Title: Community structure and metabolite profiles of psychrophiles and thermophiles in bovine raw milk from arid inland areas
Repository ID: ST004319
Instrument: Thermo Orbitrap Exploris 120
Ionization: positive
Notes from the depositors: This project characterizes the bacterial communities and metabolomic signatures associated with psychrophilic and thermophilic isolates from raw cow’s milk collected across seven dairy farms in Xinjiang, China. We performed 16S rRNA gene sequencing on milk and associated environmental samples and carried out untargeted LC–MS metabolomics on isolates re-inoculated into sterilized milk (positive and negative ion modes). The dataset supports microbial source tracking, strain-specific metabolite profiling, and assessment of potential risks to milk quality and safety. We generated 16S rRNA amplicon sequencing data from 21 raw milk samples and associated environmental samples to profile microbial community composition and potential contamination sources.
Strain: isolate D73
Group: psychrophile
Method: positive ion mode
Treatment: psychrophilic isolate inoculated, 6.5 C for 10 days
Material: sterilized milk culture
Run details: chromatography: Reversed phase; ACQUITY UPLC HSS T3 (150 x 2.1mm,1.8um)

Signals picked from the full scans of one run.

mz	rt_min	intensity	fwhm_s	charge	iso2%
200.1468	5.37	8.7e4	1	-	-
230.1835	5.37	7.2e4	4	-	-
477.3668	5.37	5.1e4	3	-	-
245.1752	5.37	5.1e4	2	-	-
117.9597	5.37	5.0e4	10	-	-
178.1230	5.37	4.7e4	4	-	-
123.0807	5.37	4.6e4	5	-	-
273.2541	5.37	2.0e5	4	-	-
109.0225	5.37	1.8e5	5	-	-
415.1719	5.37	1.4e5	2	-	-
469.1799	5.37	1.3e5	3	-	-
387.3227	5.37	9.4e4	3	1	-
210.0919	5.37	8.8e4	3	-	-
133.1014	5.37	8.4e4	3	-	-
334.1140	5.37	4.8e4	4	-	-
399.3597	5.37	4.6e4	3	-	-
150.9960	5.37	4.3e4	2	-	-
195.9938	5.38	2.1e5	92	-	-
268.1888	5.38	1.7e5	4	-	-
135.0807	5.38	1.6e5	2	-	-
107.0493	5.38	9.2e4	2	-	-
227.1261	5.38	8.9e4	3	-	-
548.2878	5.38	6.8e4	1	-	-
313.1996	5.38	5.9e4	3	-	-
151.0756	5.38	5.5e4	3	-	-
359.5040	5.38	4.9e4	2	-	-
180.0659	5.38	4.9e4	14	-	-
200.2377	5.38	1.6e5	3	-	-
266.1522	5.38	9.2e4	6	-	-
180.9901	5.38	4.7e4	12	-	-
282.2222	5.38	4.4e4	7	-	-
650.8072	5.38	4.4e4	4	-	-
362.3272	5.39	1.5e5	3	-	-
337.2639	5.39	1.3e5	4	-	-
104.1072	5.39	6.9e4	1	-	-
272.2589	5.40	2.4e5	3	1	-
348.2825	5.40	7.0e4	2	-	-
111.9685	5.40	5.0e4	12	-	-
248.1438	5.40	6.9e4	3	-	-
528.2647	5.40	5.6e4	3	-	-
